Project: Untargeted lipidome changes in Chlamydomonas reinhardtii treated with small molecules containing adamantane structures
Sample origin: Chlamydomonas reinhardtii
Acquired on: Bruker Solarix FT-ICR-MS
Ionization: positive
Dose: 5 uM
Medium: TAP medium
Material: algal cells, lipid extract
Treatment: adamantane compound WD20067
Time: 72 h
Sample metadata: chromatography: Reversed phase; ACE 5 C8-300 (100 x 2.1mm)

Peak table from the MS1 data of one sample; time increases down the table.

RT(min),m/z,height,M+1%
27.88,711.553,5.2e6,-
27.88,1626.884,2.7e6,-
27.88,1614.269,2.7e6,74
27.89,1931.994,5.2e6,-
27.89,368.287,4.5e6,43
27.89,852.767,2.4e6,-
27.89,916.760,2.0e6,-
27.89,736.399,1.9e6,-
27.89,1028.845,1.9e6,91
27.90,748.528,4.8e6,-
27.90,875.559,2.9e6,-
27.90,1647.908,2.1e6,-
27.90,942.719,2.0e6,-
27.92,900.774,6.1e6,66
27.92,942.819,3.1e6,67
27.92,761.598,2.9e6,-
27.92,1682.978,1.9e6,108
27.93,748.594,7.0e6,56
27.93,437.369,5.5e6,52
27.93,424.362,3.4e6,58
27.93,1944.567,3.0e6,-
27.93,916.717,3.0e6,64
27.93,437.386,2.7e6,55
27.93,821.636,2.6e6,-
27.93,764.615,2.0e6,-
27.94,424.347,6.5e6,60
27.94,774.608,5.8e6,-
27.94,874.555,5.0e6,-
27.94,1654.993,3.8e6,105
27.94,916.805,3.8e6,62
27.94,916.712,2.7e6,69
27.94,795.645,2.7e6,-
27.94,849.559,1.9e6,-
27.95,1457.861,5.5e6,-
27.95,900.686,5.4e6,70
27.95,900.619,3.3e6,63
27.95,1668.984,1.9e6,63
27.95,450.358,1.9e6,65
27.96,890.790,1.9e6,-
27.96,424.378,1.8e6,64
27.97,848.555,3.1e6,-
27.98,1666.975,2.7e6,97
27.98,1627.889,2.5e6,-
27.98,796.700,2.4e6,-
27.99,1936.234,6.0e6,-
27.99,774.540,5.7e6,61
27.99,748.483,5.4e6,48
27.99,1927.907,4.2e6,-
27.99,774.490,3.7e6,55
27.99,1629.001,2.2e6,-
28.00,1458.869,5.0e6,-
28.00,374.274,3.0e6,-
28.00,387.280,1.9e6,61
28.00,821.602,1.9e6,-
28.02,1932.061,5.2e6,-
28.03,1653.947,2.0e6,-
28.04,775.588,4.3e6,-
28.04,1923.768,2.9e6,-
28.05,871.541,3.9e6,68
28.05,368.314,3.8e6,-
28.05,368.263,2.0e6,-
28.06,768.606,3.6e6,-
28.06,381.304,3.5e6,-
28.07,774.586,8.1e6,-
28.07,737.404,2.7e6,29
28.07,184.150,2.6e6,-
28.08,748.531,7.6e6,51
28.08,1940.427,4.7e6,-
28.08,1655.956,4.2e6,-
28.08,1944.636,2.9e6,-
28.08,736.338,2.4e6,-
28.08,1456.694,2.2e6,-
28.09,1459.874,3.1e6,-
28.10,736.695,4.2e6,-
28.10,367.280,2.9e6,53
28.10,732.538,1.8e6,-
28.12,736.418,8.3e6,-
28.12,736.400,7.9e6,-
28.12,736.370,6.2e6,-
28.12,184.146,4.0e6,-
28.12,368.818,3.0e6,-
28.13,355.287,5.5e6,43
28.13,245.869,3.1e6,-
28.13,736.749,3.0e6,-
28.13,648.289,2.7e6,-
28.13,254.206,2.0e6,-
28.13,736.276,2.0e6,-
28.14,736.321,2.7e6,-
28.14,381.326,2.3e6,55
28.14,872.548,1.9e6,-
28.15,355.294,2.8e6,49
28.15,810.715,2.5e6,-
28.16,764.500,3.6e6,-
28.17,1004.846,8.7e6,71
28.18,381.783,9.1e6,26
28.18,368.803,4.3e6,-
28.18,1004.653,3.9e6,72
28.18,1944.590,2.9e6,-
28.18,902.702,2.2e6,-
28.19,368.246,2.6e6,-
